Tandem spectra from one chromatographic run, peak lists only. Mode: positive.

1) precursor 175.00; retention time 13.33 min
  m/z=55.0545, y=52
  m/z=65.0387, y=65
  m/z=67.0543, y=46
  m/z=79.0590, y=53
  m/z=81.0772, y=66
  m/z=83.0930, y=43
  m/z=91.0593, y=100
  m/z=93.0741, y=69
  m/z=95.0534, y=47
  m/z=95.0898, y=64
  m/z=105.0710, y=80
  m/z=107.0867, y=81
  m/z=115.0542, y=59
  m/z=119.0855, y=65
  m/z=121.1011, y=49
  m/z=128.0620, y=40
  m/z=135.1167, y=67
  m/z=145.1011, y=45

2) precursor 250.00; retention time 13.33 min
  m/z=55.0545, y=39
  m/z=59.0606, y=50
  m/z=65.0387, y=47
  m/z=67.0543, y=42
  m/z=79.0590, y=54
  m/z=81.0772, y=50
  m/z=91.0594, y=100
  m/z=93.0741, y=40
  m/z=95.0534, y=57
  m/z=95.0898, y=49
  m/z=105.0711, y=44
  m/z=107.0867, y=44
  m/z=109.1012, y=38
  m/z=115.0542, y=51
  m/z=119.0855, y=45
  m/z=121.1011, y=50
  m/z=128.0620, y=38
  m/z=159.1168, y=40

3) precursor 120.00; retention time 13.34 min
  m/z=50.0155, y=28
  m/z=51.0233, y=33
  m/z=53.0389, y=30
  m/z=55.0545, y=52
  m/z=58.0654, y=52
  m/z=59.0732, y=39
  m/z=60.0446, y=55
  m/z=65.0387, y=44
  m/z=67.0543, y=60
  m/z=79.0590, y=56
  m/z=81.0772, y=39
  m/z=91.0594, y=100
  m/z=95.0534, y=32
  m/z=98.9875, y=32
  m/z=100.0790, y=28
  m/z=105.0711, y=41
  m/z=107.0741, y=54
  m/z=118.0862, y=28

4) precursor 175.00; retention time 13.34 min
  m/z=55.0545, y=47
  m/z=65.0387, y=60
  m/z=67.0543, y=42
  m/z=79.0590, y=51
  m/z=81.0772, y=66
  m/z=83.0930, y=39
  m/z=91.0593, y=86
  m/z=93.0741, y=73
  m/z=95.0534, y=41
  m/z=95.0898, y=69
  m/z=105.0710, y=70
  m/z=107.0867, y=100
  m/z=115.0542, y=49
  m/z=119.0855, y=59
  m/z=121.1011, y=59
  m/z=135.1167, y=98
  m/z=145.1012, y=45
  m/z=163.1116, y=50

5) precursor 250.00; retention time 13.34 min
  m/z=53.0389, y=36
  m/z=55.0545, y=41
  m/z=59.0606, y=49
  m/z=65.0387, y=46
  m/z=67.0543, y=43
  m/z=79.0590, y=51
  m/z=81.0772, y=45
  m/z=91.0594, y=100
  m/z=93.0741, y=39
  m/z=95.0534, y=55
  m/z=95.0898, y=45
  m/z=105.0711, y=42
  m/z=107.0867, y=39
  m/z=115.0542, y=53
  m/z=119.0855, y=42
  m/z=121.1011, y=41
  m/z=128.0620, y=37
  m/z=159.1168, y=38

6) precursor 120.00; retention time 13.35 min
  m/z=50.0155, y=25
  m/z=51.0233, y=30
  m/z=53.0389, y=25
  m/z=55.0545, y=49
  m/z=58.0654, y=54
  m/z=59.0732, y=45
  m/z=60.0446, y=52
  m/z=65.0387, y=43
  m/z=67.0543, y=60
  m/z=79.0590, y=58
  m/z=81.0772, y=37
  m/z=91.0594, y=100
  m/z=93.0741, y=25
  m/z=95.0534, y=33
  m/z=98.9875, y=33
  m/z=105.0711, y=44
  m/z=107.0741, y=44
  m/z=118.0862, y=35

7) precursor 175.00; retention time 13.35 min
  m/z=51.0233, y=32
  m/z=55.0545, y=38
  m/z=65.0387, y=52
  m/z=67.0543, y=32
  m/z=79.0590, y=43
  m/z=81.0772, y=53
  m/z=91.0594, y=76
  m/z=93.0741, y=62
  m/z=95.0534, y=35
  m/z=95.0898, y=63
  m/z=105.0711, y=51
  m/z=107.0867, y=97
  m/z=115.0542, y=39
  m/z=119.0855, y=47
  m/z=121.1011, y=59
  m/z=135.1167, y=100
  m/z=145.1012, y=38
  m/z=163.1116, y=53

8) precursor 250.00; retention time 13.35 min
  m/z=59.0606, y=47
  m/z=65.0387, y=48
  m/z=67.0543, y=43
  m/z=77.0409, y=39
  m/z=79.0590, y=52
  m/z=81.0772, y=50
  m/z=91.0594, y=100
  m/z=93.0741, y=41
  m/z=95.0534, y=56
  m/z=95.0898, y=54
  m/z=105.0711, y=45
  m/z=107.0867, y=46
  m/z=109.1012, y=41
  m/z=115.0542, y=51
  m/z=119.0855, y=42
  m/z=121.1011, y=47
  m/z=135.0440, y=45
  m/z=159.1168, y=43

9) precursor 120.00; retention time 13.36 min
  m/z=50.0155, y=25
  m/z=51.0233, y=27
  m/z=53.0389, y=29
  m/z=55.0545, y=50
  m/z=58.0654, y=54
  m/z=59.0732, y=41
  m/z=60.0446, y=55
  m/z=65.0387, y=43
  m/z=67.0543, y=63
  m/z=79.0590, y=57
  m/z=81.0772, y=38
  m/z=91.0594, y=100
  m/z=95.0534, y=35
  m/z=98.9875, y=33
  m/z=105.0459, y=23
  m/z=105.0711, y=40
  m/z=107.0741, y=37
  m/z=118.0862, y=33

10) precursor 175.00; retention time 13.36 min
  m/z=55.0545, y=35
  m/z=65.0387, y=47
  m/z=77.0409, y=28
  m/z=79.0590, y=43
  m/z=81.0772, y=49
  m/z=87.0500, y=39
  m/z=91.0594, y=69
  m/z=93.0741, y=68
  m/z=95.0534, y=33
  m/z=95.0898, y=67
  m/z=105.0711, y=47
  m/z=107.0867, y=95
  m/z=115.0542, y=35
  m/z=119.0855, y=40
  m/z=121.1011, y=60
  m/z=135.1167, y=100
  m/z=145.1012, y=38
  m/z=163.1116, y=60

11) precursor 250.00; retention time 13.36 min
  m/z=53.0389, y=43
  m/z=55.0545, y=41
  m/z=59.0606, y=53
  m/z=65.0387, y=48
  m/z=67.0543, y=45
  m/z=77.0409, y=45
  m/z=79.0590, y=55
  m/z=81.0772, y=46
  m/z=91.0593, y=100
  m/z=95.0534, y=56
  m/z=95.0898, y=51
  m/z=105.0710, y=43
  m/z=107.0867, y=42
  m/z=115.0542, y=52
  m/z=119.0855, y=39
  m/z=121.1011, y=42
  m/z=135.0439, y=66
  m/z=159.1167, y=38

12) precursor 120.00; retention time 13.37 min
  m/z=51.0233, y=27
  m/z=53.0389, y=32
  m/z=55.0545, y=51
  m/z=58.0654, y=58
  m/z=59.0732, y=46
  m/z=60.0446, y=55
  m/z=65.0387, y=47
  m/z=67.0543, y=65
  m/z=79.0590, y=61
  m/z=81.0772, y=38
  m/z=91.0594, y=100
  m/z=95.0534, y=35
  m/z=98.9875, y=37
  m/z=100.0791, y=25
  m/z=105.0459, y=25
  m/z=105.0711, y=42
  m/z=107.0741, y=36
  m/z=118.0862, y=34

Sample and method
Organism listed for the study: Air samples (PM2.5)
Mass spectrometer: Q Exactive HF-X
Study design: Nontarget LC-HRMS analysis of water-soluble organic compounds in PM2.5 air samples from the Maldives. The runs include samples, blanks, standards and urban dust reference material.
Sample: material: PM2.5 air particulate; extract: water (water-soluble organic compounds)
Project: MCOH LC-Orbitrap HRMS ESI+ WSOC Dataset
